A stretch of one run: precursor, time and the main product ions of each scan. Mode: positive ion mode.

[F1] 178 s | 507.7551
# m/z	相対強度
84.0406	140
84.0759	142
102.0607	144
112.0836	148
115.0851	156
116.0701	412
127.1112	166
157.0802	146
160.0966	131
167.0975	198
184.0618	131
195.0874	568
226.1482	131
246.1458	144
273.1383	144
279.1103	243
286.1375	999
287.1439	186
303.1673	170
339.1384	135
347.8994	135
351.1647	142
353.2166	218
365.6804	249
368.8193	158
369.9502	138
379.2014	154
381.2153	273
383.1945	326
384.1970	237
404.7924	133
407.7135	259
421.7079	233
438.2301	146
456.8799	158
462.2084	226

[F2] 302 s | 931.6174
# m/z	相対強度
187.1328	120
412.2851	429
413.2876	142
413.3398	95
414.2820	115
430.2940	999
431.2943	280
433.3010	111
448.3049	440
449.3068	162
466.3164	733
467.3147	240
468.2304	100
478.1322	162
484.2062	113
488.2958	151
505.0808	98
510.2853	104
511.2854	113
516.1304	122
526.2365	113
527.2720	129
548.1936	100
568.2232	127
595.3784	98
611.0348	151
625.9741	109
636.1608	133
654.9839	115
672.3486	95
741.9547	102
806.2504	140
812.3464	102
813.2985	98
822.6277	98
914.7592	127

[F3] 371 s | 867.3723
# m/z	相対強度
99.0784	65
119.0841	48
133.0819	56
135.0763	48
140.0680	46
157.9583	48
172.9143	62
204.0822	65
205.0915	54
254.1975	69
280.1374	58
321.7911	57
337.1024	56
388.1459	49
398.2164	60
399.7729	53
437.1900	91
451.4743	59
452.2749	53
453.1685	999
454.1713	205
455.1690	154
456.2087	50
481.0922	50
510.2356	48
570.3666	58
592.5633	68
604.5461	56
605.5509	75
605.5969	51
606.2090	67
637.3492	51
721.1053	49
737.2079	58
767.3234	52
831.2472	50

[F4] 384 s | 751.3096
# m/z	相対強度
102.0627	43
104.1072	69
150.0404	44
160.0916	47
175.1012	45
184.0709	55
244.1041	47
288.1219	49
336.2155	49
337.0586	49
337.1039	265
337.2297	104
340.1128	53
351.2032	45
353.9690	44
357.1493	43
361.2842	49
361.3220	44
390.2714	53
427.2272	41
432.8002	40
437.0743	49
437.1938	999
438.1970	266
439.2003	70
440.1980	81
441.0020	44
442.2886	43
442.9577	47
456.1662	48
486.1543	72
507.0481	59
590.2961	40
607.5574	61
748.4604	43

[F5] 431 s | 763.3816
# m/z	相対強度
111.1153	103
124.9308	108
133.0864	104
151.9823	103
164.0198	116
177.1058	108
184.0729	768
185.0767	132
186.0727	96
197.2229	101
206.0974	99
230.2768	95
261.0311	99
292.2390	99
313.2720	111
314.0536	104
322.3079	96
323.2150	101
329.3694	99
365.1341	253
365.1935	103
366.1379	103
367.1372	116
368.3265	98
379.2599	96
380.2477	112
381.2329	106
420.1899	98
421.2321	999
422.2389	191
426.1386	108
437.1153	112
452.3104	99
505.3212	99
579.5333	96
646.9442	106

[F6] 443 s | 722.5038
# m/z	相対強度
89.0543	90
111.1154	96
121.0642	90
127.1455	112
132.1009	82
133.0849	269
147.0820	91
165.0888	100
177.1098	137
178.1099	93
184.0722	999
211.1309	227
221.1774	85
222.1363	88
223.1566	103
247.2022	114
265.2550	91
291.2328	274
292.2338	137
323.1850	88
337.2737	99
395.2529	140
408.2508	80
409.2556	82
421.2384	91
443.1666	112
495.2555	85
504.2987	105
577.5153	119
578.5240	212
579.5447	99
580.3408	81
605.5599	75
705.4849	121
720.5328	76
722.5092	100

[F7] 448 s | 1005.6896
# m/z	相対強度
104.1042	109
184.0687	121
208.1089	73
210.0779	71
265.8000	75
337.2925	65
349.2319	63
359.1793	67
391.2384	58
396.6593	66
429.3421	65
439.1925	66
441.8711	65
447.3030	60
467.0442	71
468.3467	96
494.1511	69
504.3062	82
506.4534	63
508.3833	62
520.5127	80
524.2048	72
524.3718	999
524.4260	59
524.5234	63
525.3713	420
526.2806	172
526.3774	236
527.3776	75
546.3527	133
547.3796	70
557.1052	69
711.5510	65
905.5841	60
942.5264	59
1001.6006	69

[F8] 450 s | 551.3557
# m/z	相対強度
90.9686	43
104.1031	47
111.0295	39
140.0665	75
146.0280	45
160.0562	55
173.0214	49
184.0715	287
185.0754	47
193.1959	48
199.0866	42
206.0975	44
211.1478	53
215.0885	52
224.0989	41
231.0468	40
245.0708	44
248.0892	39
258.2765	47
260.1391	65
267.0389	45
277.2081	57
277.2600	42
279.1599	47
279.1897	48
283.1796	59
292.2379	62
293.2092	42
301.1416	74
304.1462	42
316.1921	43
323.2228	42
365.2620	57
367.3202	80
479.2623	47
551.3537	999

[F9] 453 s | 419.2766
# m/z	相対強度
98.9798	91
107.0606	86
111.1153	96
122.0963	73
124.9952	83
134.0637	76
136.0713	91
140.0630	84
147.1108	97
153.1288	89
171.1099	78
172.0603	73
184.0761	112
185.0819	88
191.1126	113
199.1397	92
228.9965	84
231.1252	75
231.2068	81
237.1904	88
238.0913	96
241.1591	86
263.2033	145
293.1321	84
296.3412	73
301.1409	73
323.2614	75
345.1678	73
348.1806	92
375.1521	73
379.3683	78
383.2810	91
391.3278	78
399.2279	76
417.3618	78
419.2768	999

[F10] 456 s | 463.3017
# m/z	相対強度
111.1195	107
118.0839	95
123.0780	152
125.0085	134
128.0405	111
140.0654	130
157.0999	171
158.0306	121
158.1631	136
165.0846	113
173.0710	134
175.1194	129
180.1771	107
184.0705	288
189.1118	105
192.8727	95
193.0825	123
236.1324	109
237.1375	109
253.1208	97
270.2415	130
294.2201	99
294.3151	999
295.3203	150
302.1940	111
307.2706	99
312.3245	243
324.2844	134
334.0832	146
338.1795	109
344.2306	109
368.1472	113
392.2909	109
419.3582	99
453.1521	101
463.3009	705

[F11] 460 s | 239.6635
# m/z	相対強度
78.0384	309
96.0878	292
105.0290	298
105.0587	528
107.0588	275
109.0777	477
109.0964	281
117.0688	326
125.0754	370
129.0549	370
131.0794	348
133.9765	275
140.0963	427
142.1555	309
143.0290	303
151.0892	337
152.0585	292
155.0662	415
165.1053	281
167.0625	404
174.0769	404
181.1580	354
182.0876	382
183.0815	314
187.1001	370
189.0943	443
196.1054	348
197.1199	415
203.0941	399
204.1172	578
218.1344	999
223.0678	337
225.1777	320
226.0705	326
230.0872	342

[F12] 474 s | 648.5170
# m/z	相対強度
81.9461	40
119.0907	42
142.9483	41
149.9116	41
184.0731	514
185.0776	60
213.1198	43
264.2625	192
304.2616	323
305.2632	73
321.2409	239
322.2016	62
322.2487	77
331.1873	49
333.2234	45
339.2485	45
344.2240	48
347.2524	95
348.8532	40
349.1752	83
349.2373	223
349.2692	93
349.8638	43
350.2669	999
350.3436	79
350.7969	48
351.2690	319
395.3382	41
621.5113	43
633.3366	41

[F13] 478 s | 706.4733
# m/z	相対強度
98.9794	142
103.1237	144
142.1576	160
166.0591	137
172.1439	125
184.0715	999
204.0819	125
247.2058	170
261.1371	125
269.0990	125
271.1769	137
273.2628	195
289.2158	144
291.1934	146
309.1950	139
353.2621	149
377.2265	146
379.3064	128
392.0085	205
392.3201	142
393.2519	223
393.3163	223
405.2549	135
407.1188	132
407.2710	309
419.1791	151
431.2338	125
435.8279	135
470.1456	142
525.2783	139
564.5349	404
565.5493	409
566.5447	177
605.5539	130
607.5500	218
706.4800	139

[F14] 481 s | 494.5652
# m/z	相対強度
135.8260	121
140.0697	125
154.0950	98
155.0119	125
156.0556	96
161.0919	103
163.1572	109
180.1082	166
184.0727	123
190.9812	119
207.0979	101
216.1339	111
224.0161	96
225.1690	103
227.1779	129
228.2638	117
233.1672	115
242.2879	115
252.1451	103
269.2399	119
270.3108	101
272.1113	94
280.2043	105
301.1797	105
314.1953	123
345.2686	92
358.2307	103
379.2996	92
391.3076	103
413.3229	207
414.3250	117
435.1363	100
470.9704	111
491.2832	115
492.3279	119
494.5663	999

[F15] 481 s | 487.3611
# m/z	相対強度
81.0667	104
107.0444	93
109.0965	80
118.0908	78
119.0344	93
119.0864	77
121.0583	77
148.0845	81
152.9399	65
159.0021	90
179.1757	74
181.1261	105
184.0788	86
191.1901	80
205.1145	93
216.0463	80
218.1962	80
230.0784	95
234.9584	87
241.1845	66
277.1414	71
303.1389	86
305.1512	71
309.2678	96
366.3425	74
370.1379	92
372.2558	84
373.2498	71
439.3218	74
441.2569	78
443.3265	92
467.5514	74
468.2479	81
471.3199	77
484.3727	83
487.3620	999

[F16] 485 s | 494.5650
# m/z	相対強度
95.0848	78
99.0763	76
107.0895	92
133.0713	80
133.0874	78
136.1317	75
150.0719	113
155.0041	72
161.1293	74
184.0740	119
185.0797	83
191.1402	79
195.1237	97
203.0921	62
211.1304	59
215.1497	94
227.1055	59
239.1231	61
270.3118	94
274.2199	71
293.1267	71
296.1942	59
301.2204	79
373.3181	59
395.1754	69
413.3242	196
437.3045	86
447.4030	58
448.4253	65
461.4412	80
464.9149	61
481.4013	87
485.7682	62
492.2571	67
492.3045	65
494.5666	999

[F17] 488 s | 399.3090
# m/z	相対強度
86.0965	141
93.0699	117
95.0480	130
95.0964	148
97.0703	133
97.1019	124
98.9794	137
107.0503	128
107.0822	144
109.0988	139
111.1165	141
116.0712	128
118.0860	170
121.0662	133
123.1177	159
130.1546	133
131.0860	126
133.0965	201
135.1131	245
146.1024	135
179.1806	135
184.0724	228
188.9287	139
197.1140	130
207.1775	124
222.1895	139
230.1200	159
260.2128	117
264.2643	287
286.3191	139
291.2238	115
296.2976	210
297.2919	203
301.1418	119
352.3622	119
399.3110	999

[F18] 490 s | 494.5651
# m/z	相対強度
86.0965	101
89.0543	120
95.0809	96
97.0977	118
111.1132	93
120.0730	86
121.0115	88
121.1033	96
132.1030	110
133.0644	89
133.0804	84
135.1200	100
141.1001	115
179.0904	82
184.0724	91
206.0431	103
215.1788	94
227.0604	132
233.0815	91
253.0764	98
258.2827	89
270.2774	106
270.3101	139
281.1160	101
296.2420	89
324.0768	82
327.2119	86
379.2831	86
386.8149	86
393.2413	89
422.2941	93
433.3084	91
447.3313	82
463.5057	103
491.2957	91
494.5648	999

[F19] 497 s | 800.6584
# m/z	相対強度
184.0717	999
185.0732	67
252.2684	54
264.2665	241
265.2698	51
282.2726	43
356.3477	45
590.5819	70
591.5823	47
602.5853	91
603.5879	106
604.6089	54
620.5940	118
621.5958	82
659.5935	46
661.6042	57
682.5018	42
782.6683	45

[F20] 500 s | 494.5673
# m/z	相対強度
100.0841	67
121.0991	51
130.0798	60
133.0829	114
140.0762	72
147.1182	58
158.9592	70
168.0324	61
184.0724	51
202.1697	55
216.0459	64
224.0246	66
231.0348	65
237.1906	75
240.2743	64
242.0585	56
256.3029	51
269.1938	48
270.3117	87
281.1329	49
285.6974	81
296.2936	55
322.3488	139
323.3557	51
324.3419	68
324.3813	73
328.2342	52
340.3897	60
405.3174	70
420.6743	61
432.3369	50
450.4483	55
477.3149	48
478.2925	55
480.5166	53
494.5658	999

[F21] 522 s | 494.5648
# m/z	相対強度
121.0609	31
125.0664	36
130.0957	26
133.0806	25
135.0762	29
141.1238	24
166.0823	28
172.0683	28
184.0698	48
185.0743	26
228.1943	24
243.2955	28
244.2686	33
247.2009	29
260.2546	26
267.1365	49
269.1057	35
270.3159	45
278.0915	31
296.3278	25
301.1412	30
303.2249	30
310.0402	28
323.1902	40
351.2477	24
357.2525	26
369.9690	27
373.2260	25
399.2561	26
448.3413	26
454.1685	26
459.1640	25
466.4413	27
473.4273	27
491.3484	25
494.5675	999

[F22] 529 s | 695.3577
# m/z	相対強度
86.0948	276
136.0715	150
167.1010	153
184.0712	999
185.0762	163
186.0807	170
267.1789	150
291.2310	136
301.1379	138
307.1526	143
308.2893	163
310.2924	158
322.3190	207
333.1904	141
339.2455	138
347.2507	163
350.3209	145
355.2342	150
363.2865	148
364.0211	136
393.2143	173
394.3316	141
427.2437	168
448.3458	148
534.5312	165
550.4904	210
551.4966	220
552.5275	451
553.5338	242
581.0502	150
581.2423	227
638.3120	155
638.4315	173
659.2869	202
688.4318	145
691.4949	210

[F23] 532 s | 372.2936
# m/z	相対強度
77.0370	175
79.0496	134
87.0231	201
93.0681	126
95.0856	134
97.0900	98
99.0252	144
99.9449	165
104.0646	104
109.0983	134
121.0991	110
123.0803	152
124.0857	295
131.0884	126
149.1311	108
152.1466	100
172.1179	122
178.1498	106
189.1639	124
191.1403	104
203.0922	130
205.1199	104
229.0870	108
264.2667	265
267.2632	100
268.2987	999
269.2590	144
269.3053	152
280.3003	122
309.2719	104
312.3335	120
319.2215	120
325.3572	134
326.2848	401
355.2695	154
372.2916	160

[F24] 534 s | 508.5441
# m/z	相対強度
86.0929	78
97.1037	64
101.0770	64
103.9592	68
104.1031	94
118.0840	79
124.0924	74
130.1252	79
137.0890	79
139.0722	72
156.1447	78
161.1320	64
169.0466	73
181.1579	96
183.1297	84
184.0741	130
232.2116	67
256.2656	204
258.2839	80
264.2646	75
270.3136	62
284.2972	153
286.3086	85
323.2117	69
340.3656	109
343.7848	67
369.3461	67
413.2748	65
428.8803	100
441.3149	68
457.3726	70
464.3341	68
492.5557	64
505.5182	68
506.5285	62
508.5452	999

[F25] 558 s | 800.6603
# m/z	相対強度
184.0727	999
185.0757	51
252.2664	60
264.2696	332
265.2741	75
282.2805	59
283.9968	46
590.5865	50
602.5887	264
603.5856	96
604.5988	77
620.5994	81
621.6033	46
659.5932	44
782.6512	98

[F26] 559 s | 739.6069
# m/z	相対強度
184.0717	112
381.2980	999
382.3016	187
383.3077	46
601.5235	49
603.5386	48

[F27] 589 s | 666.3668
# m/z	相対強度
109.0713	142
119.0839	159
123.1132	185
147.0747	135
184.0740	166
215.0913	137
215.1443	144
221.1033	185
258.0336	149
258.2818	154
265.2778	170
283.2631	194
289.9429	161
296.1052	147
311.2978	154
322.2579	159
335.1729	189
383.1370	206
425.3838	142
433.1534	220
438.4961	156
453.1205	218
509.1821	646
510.1832	218
522.4874	369
523.4889	170
524.4984	469
525.5172	166
565.2478	220
566.2484	211
619.4895	137
621.3102	999
621.4106	144
622.3109	431
662.7585	144
663.4021	320

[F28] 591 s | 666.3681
# m/z	相対強度
101.0690	96
120.0862	92
129.0526	94
132.0983	89
196.1025	141
205.1570	98
215.1507	96
223.0475	104
253.2444	91
264.2659	100
266.2601	102
271.2007	150
272.1076	95
273.1842	106
279.1144	230
295.1042	152
295.1418	91
301.2552	94
335.1777	217
426.3998	92
427.3299	96
433.1536	176
453.1293	149
475.3455	89
509.1845	363
510.1871	110
511.2283	89
522.4845	277
523.4862	133
524.5012	100
565.2502	253
566.2433	103
621.3108	999
622.3160	316
623.3115	91
664.4716	99

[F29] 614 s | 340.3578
# m/z	相対強度
86.0911	48
88.0770	70
93.0662	61
95.0442	63
95.0888	48
98.9855	81
107.0834	61
111.1176	51
116.1072	74
117.1376	72
130.0663	51
144.1389	65
154.0307	46
155.0488	64
176.1550	46
184.0725	59
213.1196	74
225.1270	61
234.2061	65
240.2352	55
241.1287	63
242.0618	55
270.1242	58
270.2713	52
271.2755	56
284.2950	130
296.2904	52
297.1601	52
303.3116	54
310.1104	57
310.3380	70
313.2302	50
319.2963	46
326.2603	49
338.3482	66
340.3577	999

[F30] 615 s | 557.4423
# m/z	相対強度
86.0929	106
101.0770	108
110.0640	114
111.0610	83
111.0862	95
136.0878	125
183.1083	83
189.1137	92
194.1726	108
258.2768	98
268.2555	84
270.2770	164
270.3334	100
284.1877	105
287.2823	86
298.3195	89
310.3170	87
311.2979	129
312.3000	84
314.2865	87
320.2739	114
343.3428	102
348.1329	95
365.1978	92
388.3300	94
390.4756	102
448.2995	86
467.4305	87
483.5500	92
508.5457	106
509.5458	264
513.4278	89
554.5421	94
555.3734	110
555.5619	200
557.4391	999

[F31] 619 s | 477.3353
# m/z	相対強度
85.0979	657
97.0998	888
98.9874	731
113.0854	472
118.0818	527
121.1057	462
123.1112	999
124.0858	675
125.0820	638
137.1333	629
149.0243	518
153.0011	444
159.0795	574
160.1192	462
175.1521	629
200.0696	703
201.1620	462
205.0829	490
207.1148	509
235.1257	629
254.2798	444
291.2309	629
333.2846	620
357.1700	546
361.2708	453
391.3047	462
404.1566	481
404.3524	601
428.3536	481
429.3799	740
433.3172	490
438.3218	453
474.4030	731
474.4681	472
475.3362	684
475.3761	943

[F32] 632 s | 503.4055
# m/z	相対強度
95.0830	201
109.0964	252
118.0841	252
122.0548	189
122.0944	248
124.0831	248
125.0577	201
126.1247	205
137.1310	220
149.0900	201
152.0757	181
166.0953	256
177.0770	193
187.1491	268
207.0663	205
208.1633	248
211.1567	236
239.0620	181
241.2149	208
243.0928	208
256.2641	555
284.2996	275
321.2423	181
341.0741	197
357.3318	193
364.1009	177
414.9134	279
432.7301	205
443.3445	201
469.3795	193
483.3055	193
485.3177	429
488.2474	197
500.5282	311
501.4331	374
503.4064	999

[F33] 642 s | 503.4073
# m/z	相対強度
92.0601	500
107.0483	650
110.0701	555
111.1112	436
125.0708	563
133.1057	507
137.0982	563
138.0892	420
141.0860	444
154.0650	484
162.1301	412
175.0974	420
211.2084	531
220.1911	650
224.1971	484
227.1264	420
254.2638	500
256.2582	531
258.2062	793
278.2870	420
284.2915	444
298.3019	539
307.2254	476
345.3343	555
391.3595	420
446.3651	468
457.4531	555
459.2149	436
478.1010	444
500.4002	602
500.5157	476
501.3928	714
501.4285	666
501.4658	951
501.5057	476
503.4044	999

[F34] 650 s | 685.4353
# m/z	相対強度
111.1302	276
153.1045	169
165.1641	165
166.1030	190
167.0908	172
187.1056	181
211.0961	159
218.1931	230
225.2166	184
233.1609	159
235.1899	156
241.1072	169
247.1636	162
250.2546	193
255.2382	245
264.2671	242
269.2626	169
280.2540	156
305.2049	165
335.1274	169
336.2309	236
338.3519	156
349.2578	193
381.3346	202
405.2967	156
475.3935	221
503.4739	178
505.3534	175
641.3606	172
645.6265	165
665.6280	156
682.6308	172
683.4705	254
683.5063	172
683.7150	169
685.4358	999

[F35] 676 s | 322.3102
# m/z	相対強度
110.0607	148
111.0527	80
121.0139	144
123.0826	85
156.0555	76
165.0874	76
173.1289	94
185.0746	83
189.1259	74
206.1634	76
209.0649	109
219.0514	68
237.1205	74
239.1113	80
276.1990	113
276.2452	107
279.1370	83
303.1387	107
303.2841	87
318.9592	59
320.2854	81
322.3118	999

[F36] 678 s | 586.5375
# m/z	相対強度
61.9257	61
95.0889	70
123.1135	61
124.0847	60
151.0992	59
151.1456	57
165.0892	64
183.1057	63
183.1407	74
236.0627	66
254.2136	64
270.2486	56
275.1099	58
277.1976	70
279.1238	77
282.2855	66
287.1613	59
290.1806	56
307.3106	323
308.2943	999
309.2973	232
325.3221	358
326.3259	169
362.3584	67
423.8652	65
469.4192	56
481.2845	57
541.4147	56
542.4379	71
543.3967	66
583.5660	76
584.4433	83
584.4909	89
584.6050	105
584.9672	63
586.5334	86

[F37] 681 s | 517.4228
# m/z	相対強度
97.0960	418
115.0708	517
117.0582	475
127.0732	559
132.1014	418
135.1088	383
143.1052	390
144.0795	432
147.0799	496
149.1289	517
155.0069	390
164.0904	489
169.1089	397
205.0947	404
219.1398	673
235.1261	496
239.2375	390
271.2791	383
282.2511	453
284.7982	460
326.3073	446
351.1627	383
351.2186	411
355.2880	496
408.6816	531
413.2392	475
415.2742	411
457.4372	453
472.3346	418
507.9086	482
514.5339	744
515.4057	779
515.4329	864
515.4705	390
515.5319	850
517.4238	999

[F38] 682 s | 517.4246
# m/z	相対強度
81.0309	349
95.0825	381
105.0709	392
116.0473	290
118.0820	338
121.0620	269
124.0859	258
124.1236	344
133.1041	360
148.0844	263
149.0755	274
157.1575	258
166.0902	349
195.0031	349
207.1637	258
217.1140	263
219.1367	247
228.0595	306
229.1596	236
235.1808	236
249.1114	274
258.2898	247
289.1758	290
323.3372	344
347.1851	274
462.9335	392
469.4012	263
501.4066	333
501.4422	333
505.5412	344
514.5400	817
514.6007	279
515.3688	349
515.4447	564
515.5402	564
517.4220	999

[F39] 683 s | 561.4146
# m/z	相対強度
83.0837	147
86.0948	149
124.0838	124
133.1014	130
147.0726	118
164.0700	122
165.0492	133
166.0979	267
236.2459	114
261.2083	112
281.2935	210
281.3366	162
282.2779	999
283.2370	118
283.2795	172
299.3074	296
307.3140	263
308.2975	995
308.3449	118
309.3075	160
310.3104	219
325.3219	278
327.3415	130
329.2691	116
391.4704	112
409.0753	162
441.3614	116
445.2999	124
481.3194	130
503.4506	135
522.5608	156
557.5228	114
558.5589	227
559.4408	183
559.5884	153
561.4124	263

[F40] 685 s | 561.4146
# m/z	相対強度
95.0856	120
101.0679	138
111.1261	130
119.0885	118
125.0688	122
125.1311	124
151.1456	236
197.0949	150
214.0727	122
282.0907	132
282.2771	999
283.2834	234
294.2761	136
299.3034	403
300.3040	147
307.3134	134
308.2959	566
310.3110	368
325.3215	199
327.3464	126
398.3119	122
501.4028	263
502.3843	212
502.4140	212
503.2733	120
503.4436	329
503.5231	144
504.4384	132
505.4474	128
543.4893	120
546.5289	116
558.4901	181
559.4053	140
559.4701	181
559.5549	193
561.4149	427

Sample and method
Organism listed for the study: Pseudomonas aeruginosa group
Acquired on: maXis
This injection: setting: pH 6; health: cystic fibrosis; material: sputum culture in artificial CF medium
Project: WinCF pH Experiments
Repository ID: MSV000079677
